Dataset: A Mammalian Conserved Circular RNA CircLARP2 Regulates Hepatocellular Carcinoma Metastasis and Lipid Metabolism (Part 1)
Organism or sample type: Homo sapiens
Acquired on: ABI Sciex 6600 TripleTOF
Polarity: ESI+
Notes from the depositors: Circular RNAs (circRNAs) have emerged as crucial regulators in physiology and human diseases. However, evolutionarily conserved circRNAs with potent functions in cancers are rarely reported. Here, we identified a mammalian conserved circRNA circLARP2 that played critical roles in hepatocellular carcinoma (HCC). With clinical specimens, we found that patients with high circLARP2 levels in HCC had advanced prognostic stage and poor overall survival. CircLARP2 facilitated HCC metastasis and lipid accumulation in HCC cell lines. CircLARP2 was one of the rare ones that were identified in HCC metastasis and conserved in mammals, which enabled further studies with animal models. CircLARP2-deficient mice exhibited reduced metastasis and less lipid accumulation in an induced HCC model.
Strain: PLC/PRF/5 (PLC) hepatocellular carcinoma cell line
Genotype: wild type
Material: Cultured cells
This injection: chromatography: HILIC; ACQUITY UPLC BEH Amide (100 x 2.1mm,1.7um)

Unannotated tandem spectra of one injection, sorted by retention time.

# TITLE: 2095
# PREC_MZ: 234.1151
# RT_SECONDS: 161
45.030; 33
56.049; 33
69.067; 33
70.063; 33
83.046; 100
101.056; 33
111.042; 33
155.056; 33
155.068; 33
162.102; 33
163.089; 33
173.064; 33
173.081; 33

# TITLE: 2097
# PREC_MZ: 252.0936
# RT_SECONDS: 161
132.060; 5
132.070; 3
145.080; 3
158.080; 3
159.096; 14
165.049; 36
174.108; 20
191.062; 11
193.075; 3
193.089; 2
207.091; 43
237.070; 100
252.093; 17

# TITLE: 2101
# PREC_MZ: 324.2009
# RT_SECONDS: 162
101.054; 33
149.019; 33
264.162; 100

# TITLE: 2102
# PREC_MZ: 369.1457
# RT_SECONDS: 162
266.130; 25
323.149; 50
323.164; 25
369.145; 100

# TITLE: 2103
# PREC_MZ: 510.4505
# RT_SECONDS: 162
85.029; 100
104.106; 50
184.074; 100

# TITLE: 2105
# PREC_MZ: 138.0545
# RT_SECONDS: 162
96.044; 100

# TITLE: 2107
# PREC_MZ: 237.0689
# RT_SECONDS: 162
59.045; 19
97.049; 58
98.033; 19
99.058; 19
110.027; 19
124.083; 19
126.055; 38
127.057; 38
132.063; 19
138.053; 38
138.060; 19
139.059; 100
144.061; 38
165.040; 58

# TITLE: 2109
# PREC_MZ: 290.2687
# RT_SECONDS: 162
88.038; 11
114.090; 11
119.034; 11
132.105; 22
135.082; 11
136.061; 100
150.111; 44
150.126; 22
158.029; 11
158.039; 22
158.046; 11
242.247; 22
246.237; 11

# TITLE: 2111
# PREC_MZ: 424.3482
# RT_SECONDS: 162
85.030; 33
89.055; 33
133.084; 67
207.090; 33
237.063; 33
252.089; 33
424.347; 100

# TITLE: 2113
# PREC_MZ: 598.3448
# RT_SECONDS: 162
184.078; 100
396.173; 20
598.353; 20

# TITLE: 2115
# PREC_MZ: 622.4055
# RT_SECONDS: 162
184.068; 100
622.400; 45

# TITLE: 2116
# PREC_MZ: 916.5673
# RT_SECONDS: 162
265.161; 11
899.558; 33
899.600; 22
916.572; 100

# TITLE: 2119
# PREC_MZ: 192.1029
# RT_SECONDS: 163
120.075; 100
121.078; 100
121.091; 100

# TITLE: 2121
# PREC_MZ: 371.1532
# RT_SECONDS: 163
73.044; 8
101.056; 8
111.042; 8
129.049; 8
136.048; 68
250.979; 8
258.083; 8
266.985; 8
268.263; 100

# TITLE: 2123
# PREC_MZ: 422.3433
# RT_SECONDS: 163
85.022; 50
85.031; 50
136.059; 50
330.297; 50
400.332; 50
400.352; 100

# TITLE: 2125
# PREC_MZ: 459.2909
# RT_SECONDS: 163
73.026; 50
89.063; 100
133.082; 100

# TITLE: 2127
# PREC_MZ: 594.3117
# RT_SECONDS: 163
86.093; 25
114.069; 25
146.980; 50
184.074; 100
411.256; 25
489.220; 25
508.354; 25
535.215; 25
535.251; 50
535.283; 25

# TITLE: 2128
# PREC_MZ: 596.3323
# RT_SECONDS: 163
184.072; 49
184.080; 100
413.267; 10
596.330; 39

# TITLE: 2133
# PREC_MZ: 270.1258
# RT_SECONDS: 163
58.035; 3
97.031; 3
119.035; 3
136.061; 100
137.064; 37
138.068; 18

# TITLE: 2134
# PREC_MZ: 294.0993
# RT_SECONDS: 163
59.063; 40
114.060; 20
115.018; 20
136.057; 100
162.069; 20

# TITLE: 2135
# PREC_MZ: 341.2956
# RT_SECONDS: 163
57.064; 13
114.069; 26
136.059; 13
240.980; 13
268.192; 51
268.206; 51
341.292; 100

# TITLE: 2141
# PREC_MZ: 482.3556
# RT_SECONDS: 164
44.047; 25
60.075; 25
89.055; 75
104.104; 100
104.116; 25
125.000; 25
184.063; 100
184.076; 50
283.158; 25
341.284; 25
421.264; 25

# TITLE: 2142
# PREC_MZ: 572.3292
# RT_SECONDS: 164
86.092; 12
125.002; 12
136.066; 12
146.968; 12
146.993; 36
184.074; 100
367.282; 12
389.256; 12
467.240; 12
513.232; 24
513.254; 24
526.303; 12

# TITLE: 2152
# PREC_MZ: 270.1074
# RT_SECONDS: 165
57.035; 2
136.059; 100
137.064; 42
138.061; 19

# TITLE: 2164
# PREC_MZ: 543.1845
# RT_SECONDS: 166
136.059; 97
184.067; 7
276.071; 7
294.089; 7
312.103; 7
350.099; 7
350.136; 7
390.094; 14
390.105; 14
390.139; 7
408.127; 100
506.351; 7
543.184; 22

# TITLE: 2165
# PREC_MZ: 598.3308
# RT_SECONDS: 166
58.064; 5
59.071; 5
86.092; 5
184.074; 100
222.095; 16
222.103; 5
224.102; 5
282.112; 11
327.089; 11
327.110; 16
340.117; 11
366.195; 11
440.200; 16
440.217; 11

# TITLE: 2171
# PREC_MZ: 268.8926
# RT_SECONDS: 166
136.061; 82
137.062; 100

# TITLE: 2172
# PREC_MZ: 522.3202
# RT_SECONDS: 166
86.098; 3
104.108; 26
137.061; 5
184.076; 100
504.332; 10

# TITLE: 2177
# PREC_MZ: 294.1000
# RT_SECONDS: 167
59.060; 3
69.037; 2
73.031; 4
87.024; 2
99.023; 3
113.037; 7
114.067; 3
115.021; 4
136.059; 100
162.075; 13

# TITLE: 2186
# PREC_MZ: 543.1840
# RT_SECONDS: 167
104.103; 3
136.059; 100
184.069; 4
276.097; 9
294.099; 3
350.121; 3
350.144; 3
360.111; 4
360.135; 3
390.111; 7
390.136; 7
408.145; 74

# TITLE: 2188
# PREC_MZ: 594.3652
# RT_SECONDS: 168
114.075; 8
136.066; 4
184.074; 100
268.107; 4

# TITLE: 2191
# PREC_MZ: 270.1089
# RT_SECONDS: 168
57.032; 4
85.028; 2
136.059; 100
137.066; 38
138.065; 22

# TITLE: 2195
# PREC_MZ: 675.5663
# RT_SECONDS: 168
184.074; 100
657.516; 3
657.556; 2

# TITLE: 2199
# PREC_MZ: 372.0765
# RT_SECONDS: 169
60.082; 8
85.030; 88
85.104; 2
119.035; 2
136.059; 100
137.066; 3
176.994; 2
191.021; 5
211.204; 3
313.231; 10

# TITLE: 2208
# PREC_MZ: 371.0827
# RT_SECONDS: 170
80.950; 6
85.029; 11
86.028; 6
86.036; 11
111.048; 6
112.045; 6
112.057; 23
112.059; 6
129.057; 11
136.064; 100
176.001; 6

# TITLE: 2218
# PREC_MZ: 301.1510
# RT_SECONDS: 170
70.064; 100
84.058; 100
98.062; 100
119.029; 33
136.059; 33
141.106; 33
151.093; 67
151.104; 67
152.080; 33
153.119; 33
166.083; 33
169.103; 100
240.213; 33

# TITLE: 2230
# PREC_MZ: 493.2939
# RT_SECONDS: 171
136.061; 40
155.005; 60
155.016; 20
184.080; 80
265.262; 40
339.283; 100
475.263; 20
480.350; 40

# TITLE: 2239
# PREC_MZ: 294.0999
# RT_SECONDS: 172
69.032; 4
73.029; 3
99.025; 3
113.041; 6
115.027; 4
136.059; 100
141.034; 3
162.086; 4
294.097; 3

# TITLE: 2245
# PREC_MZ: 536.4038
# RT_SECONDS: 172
86.093; 17
104.104; 66
136.054; 17
147.065; 17
181.029; 17
184.074; 100
207.034; 17
221.091; 33
240.093; 17
281.039; 66
326.952; 17
340.996; 17
415.018; 33
508.373; 33

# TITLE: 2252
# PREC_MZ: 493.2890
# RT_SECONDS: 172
136.051; 25
136.066; 75
155.003; 25
184.076; 75
212.107; 25
244.151; 25
339.280; 75
339.296; 100

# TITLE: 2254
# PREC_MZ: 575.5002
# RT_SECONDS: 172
83.081; 100
95.089; 100
104.106; 100
506.344; 100
506.363; 100

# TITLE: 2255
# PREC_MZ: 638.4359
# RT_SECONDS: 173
112.892; 10
184.070; 100
290.764; 10

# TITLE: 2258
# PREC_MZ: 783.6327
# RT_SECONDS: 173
86.091; 9
86.099; 9
184.070; 100
185.069; 9
262.040; 19
262.047; 9
264.052; 19
624.565; 9
725.533; 9
757.629; 28
783.632; 56

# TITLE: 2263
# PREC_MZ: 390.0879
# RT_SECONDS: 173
97.035; 4
136.058; 100
137.066; 4
210.178; 4
219.006; 4
258.101; 4
268.100; 4
390.091; 4

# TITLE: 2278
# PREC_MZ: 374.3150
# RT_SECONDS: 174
60.076; 21
81.067; 10
85.027; 100
86.027; 52
87.029; 21
136.057; 57
137.071; 21
144.099; 10
146.102; 10
193.011; 10
235.018; 10
303.051; 21
372.305; 31
374.312; 31

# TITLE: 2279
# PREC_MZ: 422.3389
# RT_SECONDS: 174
60.082; 10
80.943; 10
86.095; 29
110.066; 10
124.997; 48
136.056; 19
156.070; 19
184.070; 38
184.083; 10
404.258; 10
422.335; 100

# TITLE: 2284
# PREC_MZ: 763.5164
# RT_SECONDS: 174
184.072; 10
685.531; 14
685.545; 5
686.395; 5
704.449; 5
745.501; 5
761.110; 5
761.144; 5
763.511; 100

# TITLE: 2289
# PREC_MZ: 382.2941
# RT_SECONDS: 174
85.023; 50
109.098; 50
114.064; 50
136.069; 100
252.254; 50
264.267; 100
323.220; 50
334.264; 50

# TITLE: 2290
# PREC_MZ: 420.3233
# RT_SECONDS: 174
70.066; 33
86.098; 67
110.067; 67
110.079; 33
125.000; 33
156.069; 33
160.072; 33
184.061; 33
184.072; 100
205.089; 33
325.201; 33
374.306; 33

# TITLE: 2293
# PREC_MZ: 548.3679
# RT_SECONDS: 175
96.917; 9
104.107; 34
184.078; 56
198.847; 9
256.818; 9
266.084; 9
310.753; 9
487.223; 17
508.382; 43
508.398; 9
508.423; 9
530.317; 9
530.349; 17
548.363; 100

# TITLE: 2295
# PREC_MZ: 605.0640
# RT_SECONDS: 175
604.562; 50
605.319; 50
605.420; 100
605.503; 50

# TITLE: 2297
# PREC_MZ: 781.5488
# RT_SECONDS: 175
86.093; 7
184.072; 46
184.089; 14
262.055; 100
264.036; 7
624.540; 7
711.568; 7
711.587; 7
723.516; 7
729.572; 28
729.595; 14
729.656; 7
763.507; 7
781.555; 28

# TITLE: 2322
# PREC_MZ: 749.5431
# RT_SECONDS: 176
184.074; 100
253.098; 2
534.389; 5
685.575; 5
685.612; 2
703.566; 67

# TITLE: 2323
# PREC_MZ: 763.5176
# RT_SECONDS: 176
184.074; 8
745.494; 4
749.539; 4
763.527; 100

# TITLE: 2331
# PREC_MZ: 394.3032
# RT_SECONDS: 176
86.100; 18
95.053; 18
110.074; 100
133.078; 18
136.061; 54
156.070; 54
184.068; 18
195.121; 18
348.290; 18
394.302; 36

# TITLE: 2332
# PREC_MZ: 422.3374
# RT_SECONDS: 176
60.075; 15
86.093; 30
98.984; 30
112.890; 15
114.891; 15
124.992; 30
184.066; 15
184.080; 45
306.766; 15
342.040; 15
422.332; 100

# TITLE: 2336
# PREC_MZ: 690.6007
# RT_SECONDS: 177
184.070; 100
185.074; 19

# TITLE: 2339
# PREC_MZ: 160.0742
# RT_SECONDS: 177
44.011; 50
69.032; 50
74.042; 50
91.051; 50
99.020; 50
100.107; 50
118.065; 50
130.063; 100
133.078; 50

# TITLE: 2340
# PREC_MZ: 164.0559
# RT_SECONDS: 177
65.011; 2
67.026; 4
68.023; 4
69.047; 11
77.012; 2
92.026; 47
94.035; 7
96.055; 9
119.032; 100
121.050; 38
122.030; 4
136.059; 4
147.031; 14
164.056; 19

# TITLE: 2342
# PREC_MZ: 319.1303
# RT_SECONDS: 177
81.069; 60
81.076; 20
83.087; 40
85.998; 20
97.007; 60
109.062; 40
116.019; 40
123.027; 60
141.039; 80
167.044; 60
167.052; 60
184.080; 100
216.109; 40
216.117; 40
